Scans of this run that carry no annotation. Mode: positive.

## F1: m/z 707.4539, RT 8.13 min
strong (>30%): 707.4521
medium (5-30%): 694.3751 547.8052 405.1985 322.8694 302.1661 133.0871 116.0867
weak (<5%): 699.8127 679.4324 678.4401 579.7767 448.2354 419.2294 304.9925 244.9326 207.1252 206.1394 196.0534 174.1158 164.9280 163.1102

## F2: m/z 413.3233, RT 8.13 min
strong (>30%): 413.3228
medium (5-30%): 411.4640 411.1927 390.2739 379.2234 360.2498 331.2138 327.0950 315.1187 304.8432 300.8912 278.9084 253.9115 223.9802 218.9330 200.9379 186.9972 174.0397 170.9926 137.0610 135.0991 91.0537

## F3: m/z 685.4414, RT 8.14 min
strong (>30%): 685.4413
medium (5-30%): 656.9339 477.2774
weak (<5%): 683.4501 683.3798 665.2981 602.2733 555.3635 492.7491 449.5074 430.2913 429.8708 338.8733 303.1517 275.1301 250.1275 247.1965 240.1000 211.1471 147.1018 117.0891 86.9523

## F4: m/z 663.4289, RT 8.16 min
strong (>30%): 663.4292
medium (5-30%): 607.3774 358.8325 327.2244 278.1905
weak (<5%): 627.3619 603.4214 534.7673 480.8585 477.0951 458.7936 352.2465 347.2054 329.2485 328.8807 291.2736 289.0826 267.1237 259.1683 196.0395 129.0994 108.0859

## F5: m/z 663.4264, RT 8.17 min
strong (>30%): 663.4290
medium (5-30%): 655.4287 634.9248 634.4338 588.3965 521.1512 518.3594 373.9269 353.2398 343.2202 313.2129 310.1945 307.1977 278.1861 244.1648 195.0694 135.0853 115.0829 108.0881
weak (<5%): 615.0201 375.1965 255.0914

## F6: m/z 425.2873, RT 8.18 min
strong (>30%): 425.2860
medium (5-30%): 423.1789 386.1769 359.8652 356.2277 353.2324 345.1195 325.1995 325.1350 324.3294 323.1879 317.1693 260.0942 220.9377 217.1018 198.1271 188.0153 164.9255 154.1056 141.0013 129.0679 81.0660

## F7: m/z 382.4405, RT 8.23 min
strong (>30%): 382.4388
medium (5-30%): 214.2550
weak (<5%): 323.2202 314.3399 293.1940 272.8861 241.1160 215.0563 214.0226 213.2497 212.2320 202.9325 193.1971 192.0961 189.0882 183.0252 181.0163 144.9902 133.0643 126.0571 112.0381 95.0849

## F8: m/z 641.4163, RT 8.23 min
strong (>30%): 641.4127
medium (5-30%): 613.5176 613.4487 612.9141 612.4124 574.8911 494.0522 477.2779 475.7591 454.2704 451.3051 423.2609 404.8124 392.8575 348.2363 337.2252 291.2162 283.2617 277.2183 201.0424 126.1263 89.0597

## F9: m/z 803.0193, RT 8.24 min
strong (>30%): 803.0190
medium (5-30%): 773.5273 595.3487 551.2823 546.4340 509.2892 505.3324 491.0741 469.0833 466.7011 443.8149 393.0479 369.2290 331.2112 315.1616 314.1989 267.0720 237.2226 226.0828 203.0543 173.0761 157.1287

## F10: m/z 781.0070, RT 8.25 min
strong (>30%): 781.0022
medium (5-30%): 778.9658 778.9158 768.9004 752.5066 517.7485 447.2870 416.7745 380.2087 370.8770 360.8501 309.2253 304.8988 239.0939 235.1175 219.0834 215.1421 175.1354 146.0261 133.0908 117.0916 108.0880

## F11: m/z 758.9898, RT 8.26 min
strong (>30%): 758.9896
medium (5-30%): 756.8810 729.4715 612.4197 569.3038 373.1929 341.1828 333.1523 293.1257 244.1648 228.1859 209.0840 206.1365 200.9774 186.1201 176.0439 175.0884 156.9890 151.9219 129.0995 108.0853 86.0962

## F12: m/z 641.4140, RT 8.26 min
strong (>30%): 641.4171
medium (5-30%): 639.4293 639.3916 638.5099 613.9211 612.4084 580.7302 523.2953 513.3070 500.5598 482.7961 460.8101 458.8023 377.2246 373.2481 337.2140 335.2601 316.8648 313.2198 233.0706 175.0299 111.0471

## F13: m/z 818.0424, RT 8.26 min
strong (>30%): 818.0405 816.5049
medium (5-30%): 815.4907 780.4974 735.0062 728.9851 704.4272 452.7884 361.8515 352.9036 338.8661 327.2245 321.9703 300.0516 298.8853 278.9054 217.1164 203.0939 186.1318 157.1061 119.0917 115.0800

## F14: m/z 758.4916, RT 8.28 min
strong (>30%): 758.4892
medium (5-30%): 756.7552 756.4578 755.4629 729.4772 721.1615 512.2986 431.1331 392.0551 373.2284 333.1531 313.1994 290.1586 186.1231 169.0511 157.1122 133.0896 129.1198 129.1026 129.0520 117.0924 90.9722

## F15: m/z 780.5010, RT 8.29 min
strong (>30%): 780.5039
medium (5-30%): 752.4922 751.5112 747.9817 725.4240 523.3227 493.3010 478.3161 447.2821 389.2614 374.2190 373.2185 349.1832 314.1987 301.2304 284.1891 283.0943 264.9093 227.9577 180.9948 162.9986 118.0894

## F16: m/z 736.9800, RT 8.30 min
strong (>30%): 736.9749
medium (5-30%): 708.4728 707.9467 614.7390 574.3761 487.3232 447.3017 403.2618 371.2331 345.2007 326.1789 292.8739 263.1069 257.1561 186.1167 157.0987 151.0875 118.0971 117.0940 108.0847 86.0969
weak (<5%): 590.7181

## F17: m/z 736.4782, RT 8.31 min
strong (>30%): 736.4756
medium (5-30%): 707.9742 637.3951 405.1977 175.1353
weak (<5%): 691.9412 546.3917 493.3141 466.7994 463.2456 329.2088 316.1680 273.1848 207.1224 186.1279 163.1075 129.1026 115.0712 114.0756 108.0880 103.0393 99.0805

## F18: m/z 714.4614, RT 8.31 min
strong (>30%): 714.4605
weak (<5%): 712.4268 685.9534 685.4527 526.8118 515.1597 479.8564 478.2682 454.0963 435.0923 373.2336 303.1792 271.9734 268.1612 255.0563 244.9388 218.2309 216.9289 175.1305 157.1184 108.0851 104.1197

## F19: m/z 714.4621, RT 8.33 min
strong (>30%): 714.4634
medium (5-30%): 685.9631 685.4524
weak (<5%): 712.4153 709.4561 686.4545 680.0853 506.8237 463.3140 440.7416 419.2181 373.2311 361.1968 331.1982 313.1459 303.1405 251.0905 118.0958 116.0824 115.0800 111.1203 103.0433

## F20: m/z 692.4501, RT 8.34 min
strong (>30%): 692.4496
medium (5-30%): 663.9342 663.4366
weak (<5%): 690.1174 687.8058 634.7391 628.5176 583.8769 521.3098 473.2686 431.2114 343.2343 309.2777 254.0667 240.9170 233.1858 187.0624 120.9866 119.0678 108.0848 99.0805 79.0666

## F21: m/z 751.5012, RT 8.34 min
strong (>30%): 751.4962
medium (5-30%): 749.4857 749.4012 714.4578 693.7884 669.9364 543.3290 447.2763 386.8294 385.2061 280.1118 271.1318 248.1049 237.1642 204.1604 178.1046 173.1271 161.8154 161.0926 135.1176 84.0845 84.0461

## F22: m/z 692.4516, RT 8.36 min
strong (>30%): 692.4501
medium (5-30%): 664.9565 664.7612 663.9465 631.0833 477.2958 447.2958 424.8948 423.2123 375.7133 374.0544 371.2338 362.3364 338.2412 331.2021 301.2112 229.0911 148.9912 117.0923
weak (<5%): 361.1794 317.1600 157.1289

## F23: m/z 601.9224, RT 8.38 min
strong (>30%): 599.7084 571.5791 459.1822 455.7594 447.2931 396.8173 389.2467 375.2241 358.1858 345.2447 343.2247 331.2104 313.2000 311.2743 301.2087 283.3390 265.1687 255.1521 219.0632 178.1209 173.1208 117.0955

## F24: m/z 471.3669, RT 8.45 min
strong (>30%): 471.3687
medium (5-30%): 469.3300 468.8794 444.9993 408.3021 402.1234 386.1794 379.3045 357.1761 351.2534 345.2375 342.2397 307.1081 249.1116 247.1013 225.1137 218.9357 212.2274 200.9252 187.0365 149.1303 137.0968

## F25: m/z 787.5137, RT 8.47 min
strong (>30%): 787.5142
medium (5-30%): 507.2819 447.2857 235.1127 233.1885 117.0912 115.0772
weak (<5%): 759.5364 661.4529 545.3775 461.2607 427.3339 424.8062 421.1143 416.1155 304.2690 293.2170 187.1042 163.1187 110.8675 89.0620 65.9994

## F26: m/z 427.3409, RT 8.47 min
strong (>30%): 427.3430
medium (5-30%): 424.4916 420.9838 325.3338 324.3279 317.1956 303.2376 301.1492 293.2239 278.1405 276.1317 274.2684 258.2776 256.1351 241.1190 230.2427 202.1017 183.0933 167.0959 161.1393 105.0719 90.9765

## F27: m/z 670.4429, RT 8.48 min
strong (>30%): 670.4389
medium (5-30%): 668.3237 667.3987 662.9708 657.3930 641.9404 641.4354 632.4616 565.7123 526.2947 437.0624 344.8923 341.2030 340.8579 302.8489 276.1680 255.1562 243.1142 218.1146 177.1068 133.0925 51.0242

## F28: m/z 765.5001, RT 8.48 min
strong (>30%): 765.5002
medium (5-30%): 737.5004 736.4800 637.3852 437.1887 406.3304 367.2622 359.9387 255.1689 239.7534 204.1644 175.1308 157.1219 141.1177 131.0090 119.1010 108.0865
weak (<5%): 763.8021 391.2467 360.3273 359.0341 117.0916

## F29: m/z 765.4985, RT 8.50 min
strong (>30%): 765.4985
medium (5-30%): 763.5922 621.4094 390.2554 80.9499
weak (<5%): 763.5099 744.8445 743.8628 743.4616 723.3593 664.7516 605.4651 579.3354 395.1008 367.1394 359.1160 327.2398 292.2253 209.0386 151.0880 147.0589 108.0925

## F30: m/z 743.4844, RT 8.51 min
strong (>30%): 743.4844
medium (5-30%): 706.4567 683.4406 665.3893 648.7599 594.3491 562.9010 477.2650 476.2719 389.2562 316.2149 233.1724 215.1559 205.1080 197.1048 166.1281 159.1439 121.0832 117.0918
weak (<5%): 715.7975 516.3124 186.0746

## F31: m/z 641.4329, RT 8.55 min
strong (>30%): 641.4340
weak (<5%): 638.3943 637.1241 636.7328 621.7380 621.4211 581.4344 574.3855 563.3737 528.0080 499.3062 471.8469 447.2950 440.7834 367.2068 351.7318 184.8897 176.1362 175.1377 120.0503 118.9962 117.0947

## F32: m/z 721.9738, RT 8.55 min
strong (>30%): 721.9719
medium (5-30%): 692.9655 692.4614 477.2775 419.2497 389.2526 317.1974 206.1336 195.0721 115.0736 108.0901
weak (<5%): 720.1154 699.7811 699.4341 482.3112 389.9048 316.1947 301.2062 233.1949 195.0221 166.1327 117.0912

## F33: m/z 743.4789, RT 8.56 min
strong (>30%): 743.4835
medium (5-30%): 721.4550 714.9819 710.0098 688.7599 683.4375 564.3293 553.2953 403.8247 349.2792 328.9708 301.0613 240.9109 233.1705 233.1251 213.1189 197.1154 184.8314 131.0676 117.0934 116.0824 115.0821

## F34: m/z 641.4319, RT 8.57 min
strong (>30%): 641.4312
weak (<5%): 639.4103 639.0468 638.7056 633.9016 621.4232 621.0689 563.3676 487.7005 390.8584 373.1851 355.0166 341.1570 215.1407 210.0393 197.1209 186.1336 128.9572 117.0396 116.0728 107.0612 89.0559

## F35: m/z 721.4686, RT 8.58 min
strong (>30%): 721.4706
medium (5-30%): 712.5599 706.7663 692.4622 671.8209 665.4057 664.4266 627.7154 597.3655 588.7289 566.9533 491.2719 461.2709 427.2369 419.3351 389.2400 355.2451 281.1775 175.1309 158.9629 99.0804 81.0749

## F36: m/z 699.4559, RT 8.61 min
strong (>30%): 699.4570
medium (5-30%): 671.4493 670.9588 670.4530 644.0779 639.4448 580.3758 531.3436 515.9543 483.3073 475.7155 402.7510 345.2044 339.2578 328.0126 301.1397 293.1360 206.1366 200.0007 186.1256 184.8936 182.9955

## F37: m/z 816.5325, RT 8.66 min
strong (>30%): 816.5307
medium (5-30%): 800.2778 788.0577 688.4537 568.0720 545.3569 508.7643 443.2166 389.2519 283.1850 186.8860 175.1380 103.0420
weak (<5%): 720.4420 480.7067 475.7378 389.3208 230.1091 147.0629 133.0884 108.0820 87.0433

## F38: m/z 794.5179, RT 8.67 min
strong (>30%): 794.5176
medium (5-30%): 792.4687 791.9092 766.5125 754.4503 749.4243 736.7977 696.4501 571.8352 493.9068 448.7498 445.3074 362.9268 349.2055 303.1800 273.1721 256.1723 237.0697 224.0371 175.1342 158.9657 115.0717

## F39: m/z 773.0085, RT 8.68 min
strong (>30%): 773.0056
medium (5-30%): 744.0039 743.5048 652.3983 117.0954
weak (<5%): 770.8719 684.0697 635.4162 616.2697 537.3235 488.7695 454.8055 430.9115 420.8156 361.1927 341.1875 263.2173 208.1256 184.8914 137.1033 108.0863 97.0648

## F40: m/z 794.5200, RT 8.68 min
strong (>30%): 794.5186
medium (5-30%): 787.4244 767.2113 767.0351 766.5209 644.0192 604.9028 579.3408 487.2851 470.8470 433.3331 347.6882 302.7133 233.1835 205.1138 184.0841 175.1014 147.1023 117.0938 113.0232 103.0445 99.0827

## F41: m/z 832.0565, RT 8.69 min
strong (>30%): 832.0645
medium (5-30%): 830.5358 828.5450 776.8451 769.5079 669.7636 664.3110 652.3855 547.6860 540.2582 479.2789 389.2508 373.9817 317.0143 299.2541 279.0059 256.9401 215.1647 175.1330 146.0938 131.0712 117.0958

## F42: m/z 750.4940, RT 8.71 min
strong (>30%): 750.4926
medium (5-30%): 747.5010 117.0909
weak (<5%): 748.4828 748.1526 723.4418 721.9869 721.4822 688.7895 505.3316 471.2921 359.1429 355.1306 342.1911 257.1317 255.2194 233.1765 217.2023 164.9185 164.1485 131.0886 130.1071

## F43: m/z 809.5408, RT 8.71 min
strong (>30%): 809.5425
medium (5-30%): 807.5526 806.5341 806.1113 805.5131 784.9450 773.0215 756.5234 689.4261 667.4205 609.3869 542.7200 503.3055 447.3096 438.2098 437.1659 389.2474 356.1916 341.8529 315.2228 196.0181 108.0864

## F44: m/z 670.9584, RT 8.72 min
strong (>30%): 670.9590
medium (5-30%): 669.4247 669.0907 667.3985 447.3023
weak (<5%): 668.6486 643.3795 610.7411 610.4128 610.0778 600.9303 583.3993 535.2985 526.2349 505.3412 358.7136 353.3683 344.8181 262.8694 222.8847 108.0926 99.0829

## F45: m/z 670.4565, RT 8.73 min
strong (>30%): 670.4580
weak (<5%): 668.4421 668.3950 668.3256 667.4062 626.0666 610.4567 573.4030 555.4095 533.6401 517.2177 516.3274 447.2950 446.7826 357.0856 337.1100 332.9473 331.2173 315.2408 279.9737 233.1727 132.9893

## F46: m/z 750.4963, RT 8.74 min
strong (>30%): 750.4922
medium (5-30%): 748.7852 747.8293 747.4944 722.4842 721.9879 721.4778 689.4583 689.1191 580.3837 252.9698 217.1996 129.1018 108.0886 89.0639 80.9501
weak (<5%): 593.3867 561.6251 323.6580 244.0978 234.1839 91.0713

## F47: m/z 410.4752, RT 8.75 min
strong (>30%): 410.4731
medium (5-30%): 376.3315 375.6993 374.2249 327.2320 273.2159 260.0346 257.1894 242.2913 229.0077 227.0414 225.0419 224.9196 214.2500 213.2484 138.9909 90.9765
weak (<5%): 344.2134 290.1364 258.1148 244.2904 192.1825

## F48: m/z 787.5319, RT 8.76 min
strong (>30%): 787.5345
medium (5-30%): 623.3906 604.6701 447.2880 235.1617 177.1201 175.0993 148.9894 113.0658
weak (<5%): 777.5341 751.0131 625.7337 563.3510 498.7942 465.3003 384.3102 379.1019 376.2044 360.8372 350.2071 338.9157 291.2280

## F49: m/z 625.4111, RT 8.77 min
strong (>30%): 623.0352 622.0322
medium (5-30%): 625.4086 623.3832 558.0245 541.0096 540.0104 477.9908 475.9888 455.9897 393.9757 389.2483
weak (<5%): 494.0151 457.0001 415.9732 413.9772 373.9589 331.9543 290.9278 250.9262 247.9319 228.9717

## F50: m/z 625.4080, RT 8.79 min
strong (>30%): 622.0309
medium (5-30%): 625.4069 623.0354 558.0126 540.0056 353.9605 289.9460
weak (<5%): 623.3770 541.0139 478.9975 478.0558 477.9912 455.9815 415.9750 413.9799 373.9566 334.9513 292.9397 246.9178 240.9169 204.9789 168.0020

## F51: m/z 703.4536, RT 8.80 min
strong (>30%): 703.4565 700.4677 699.9852 592.3741 535.3352 389.2512 374.2513 157.1219 133.0831
medium (5-30%): 671.4580 578.3539 526.2256 419.2568 380.8565 363.1436 351.7259 328.2280 315.2050 294.9416 195.0840 173.1054 164.0975

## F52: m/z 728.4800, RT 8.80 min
strong (>30%): 728.4811
medium (5-30%): 720.0597 703.4648 700.4852 699.9824 699.4777 698.6749 692.0854 673.4634 557.3218 550.6868 536.8127 489.6626 476.8800 398.2014 389.2516 296.1947 209.7695 166.0873 157.1102 145.0697 137.0662

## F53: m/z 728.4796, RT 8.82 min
strong (>30%): 728.4781
medium (5-30%): 447.2971 337.1930 244.8555 160.9194
weak (<5%): 700.4717 651.4547 495.2691 421.2397 419.2679 416.9502 411.7422 373.7472 361.1343 343.2026 261.7228 221.0540 186.1179 175.1302 161.0758 115.0782 99.0788

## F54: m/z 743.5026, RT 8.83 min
strong (>30%): 743.5009
medium (5-30%): 118.9185 99.0799
weak (<5%): 737.4818 735.6119 720.1388 699.4781 642.0378 617.9041 552.8528 505.7651 474.7589 407.2006 303.1803 268.9536 256.1504 234.0495 205.1365 177.1169 147.1191 138.0570 111.9605

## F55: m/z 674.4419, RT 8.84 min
strong (>30%): 674.4376
medium (5-30%): 672.4712 672.4081 671.4499 671.0550 670.9583 641.9412 625.3881 623.3850 615.0746 541.3409 465.2684 437.2356 411.2299 389.2583 374.2401 367.2191 355.2685 209.1218 144.0787 131.0883 89.0590

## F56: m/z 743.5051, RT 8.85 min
strong (>30%): 743.5017
medium (5-30%): 741.8263 731.5193 716.4780 692.9315 688.7827 683.1284 657.4061 640.5624 561.3735 535.3065 359.8470 349.1834 346.1920 332.2066 234.2075 215.1703 175.1355 157.1040 132.0734 131.0337 117.0930

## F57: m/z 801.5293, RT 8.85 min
strong (>30%): 801.5264
medium (5-30%): 799.4766 782.1791 698.4844 614.7353 437.1982 408.1677 389.2512 262.0959 219.9527 216.1366 207.0313 184.8959 175.1367 172.0891 166.1331 157.1256 150.0949 146.1104 146.0864 117.0943 103.0496

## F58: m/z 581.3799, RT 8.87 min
strong (>30%): 581.3837 579.3465 175.1334
medium (5-30%): 560.3651 496.3216 479.3082 455.2751 447.2906 418.2574 389.2444 377.2158 359.2170 328.8682 316.2389 314.1601 313.1919 301.1587 301.1346 255.1549 164.9249 161.0174 155.0276

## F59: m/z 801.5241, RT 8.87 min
strong (>30%): 801.5273
medium (5-30%): 799.4654 447.2971 117.0900
weak (<5%): 798.4932 782.1542 781.1594 730.4970 709.2108 456.7652 420.3460 389.2852 354.2385 341.2711 301.2064 299.2568 256.1976 247.1436 186.1284 175.0984 152.0715 103.0393

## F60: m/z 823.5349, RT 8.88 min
strong (>30%): 823.5370
medium (5-30%): 767.1544 767.0553 766.1416 726.4621 700.4234 662.9677 630.1290 624.4037 620.9803 605.7329 567.7967 521.2908 358.0950 343.1651 326.1396 273.0865 261.0698 242.8434 186.1230 158.9605 117.0926

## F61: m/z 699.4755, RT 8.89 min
strong (>30%): 699.4738
medium (5-30%): 487.3230 389.2422 108.0839
weak (<5%): 697.4246 674.4473 645.0811 644.0887 631.4214 603.4225 563.3727 561.3768 545.3233 527.3275 506.3359 447.2927 434.2467 356.2350 323.1948 267.1659 175.1353 157.1236

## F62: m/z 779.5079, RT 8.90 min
strong (>30%): 779.5112
medium (5-30%): 777.3129 772.5315 716.7902 674.7507 528.8076 433.2609 314.0294 233.1771 219.1628 158.9629
weak (<5%): 771.1729 732.9054 547.3027 499.7993 371.2559 315.0342 205.1643 175.1418 163.0619 157.1208 117.0568

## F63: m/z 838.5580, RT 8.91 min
strong (>30%): 838.5597
medium (5-30%): 835.5062 835.1845 826.4919 791.1693 773.0234 628.3480 553.0988 502.7413 470.2676 456.1658 449.2586 429.2486 429.1621 412.0557 389.2458 387.2361 377.2090 215.1494 206.1408 117.0913 115.0779

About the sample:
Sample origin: Mus musculus
Instrument: maXis
Sample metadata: treatment: 2FL in drinking water; treatment stage: Treatment; material: feces; method: C18 reverse phase, positive ESI LC-MS/MS; time: day of treatment: d1
Tags: Metabolomics
